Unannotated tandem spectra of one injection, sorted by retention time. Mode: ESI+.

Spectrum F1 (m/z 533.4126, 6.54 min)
strong (>30%): 240.2343 533.4172
medium (5-30%): 133.0062 241.2398 241.9262 242.2356 279.1830 308.1822 335.2261 355.2657 361.1766 362.2617 362.7707 363.7713 365.2808 366.2780 381.2408 393.0931 399.2426 403.2444 422.2503 484.3108 493.1372 498.3809 499.9845 502.3175 509.0708 519.0560

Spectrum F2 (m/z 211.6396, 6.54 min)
strong (>30%): 200.1305 209.1354
medium (5-30%): 84.9570 103.9637 125.9846 130.0179 143.9975 166.0535 167.0665 187.0210 187.1418 189.9731 191.1279 194.9849 195.0351 195.1199 196.0445 201.1309 202.1271

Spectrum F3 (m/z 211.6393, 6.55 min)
strong (>30%): 200.1293 209.1346
medium (5-30%): 128.9849 130.0912 143.9962 153.0887 176.0285 178.0379 180.1303 191.1144 195.1415 201.1305 210.1312
weak (<5%): 160.0271

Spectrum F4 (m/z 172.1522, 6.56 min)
strong (>30%): 172.1512
medium (5-30%): 114.9747 127.8631 148.0200 150.0085 152.9877
weak (<5%): 84.9574 115.1196 128.1069 140.1087 144.0024 154.9327 168.1304

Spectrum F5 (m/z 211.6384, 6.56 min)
strong (>30%): 200.1298 209.1358
medium (5-30%): 102.0927 142.0118 142.9949 144.0027 169.0049 172.0021 191.1214 195.1244 200.0775 200.2272 201.1313 202.1234

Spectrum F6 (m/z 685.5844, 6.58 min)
strong (>30%): 240.2341 343.2963 685.5834
medium (5-30%): 241.2395 307.2738 344.2997 365.2704
weak (<5%): 345.3059 630.8382

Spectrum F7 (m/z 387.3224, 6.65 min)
strong (>30%): 284.2583
medium (5-30%): 80.9399 100.0748 127.1085 167.0137 168.0312 186.9940 203.0502 251.1226 255.1369 261.1437 266.2479 285.2643 349.0881 381.8936 385.2514
weak (<5%): 182.9941 256.8193 264.0133 316.9410 360.9863 385.0962

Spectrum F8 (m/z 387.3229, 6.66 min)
strong (>30%): 284.2586 285.2605 387.3236
medium (5-30%): 197.8786 202.9782 209.1898 211.1154 211.1670 218.0793 244.9753 257.1102 266.2505 267.2416 276.8866 284.2106 286.2723 297.0756 306.7590 316.9443 326.9297 342.9010 345.0112 349.1953 354.8682 358.8953 367.3409 371.0787 381.8643

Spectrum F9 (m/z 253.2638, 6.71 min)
strong (>30%): 253.2616
medium (5-30%): 124.0368 151.1090 163.1474 179.9931 206.9346 211.9873 225.0894 228.9039 233.9576 237.1548
weak (<5%): 246.9300

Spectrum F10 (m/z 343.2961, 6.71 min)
strong (>30%): 240.2327
medium (5-30%): 241.2344 343.2966

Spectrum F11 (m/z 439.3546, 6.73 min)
strong (>30%): 318.2794 421.3410
medium (5-30%): 242.9726 319.2830 319.7155 320.2952 334.2791 377.0134 422.3470
weak (<5%): 131.0853 173.0030 215.0489 291.0883 315.0294 318.0982 376.8167 423.3565

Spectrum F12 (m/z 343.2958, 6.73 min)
strong (>30%): 240.2329
medium (5-30%): 241.2365 343.2955

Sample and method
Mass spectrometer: maXis
This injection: method: maXis; run type: standard
Title: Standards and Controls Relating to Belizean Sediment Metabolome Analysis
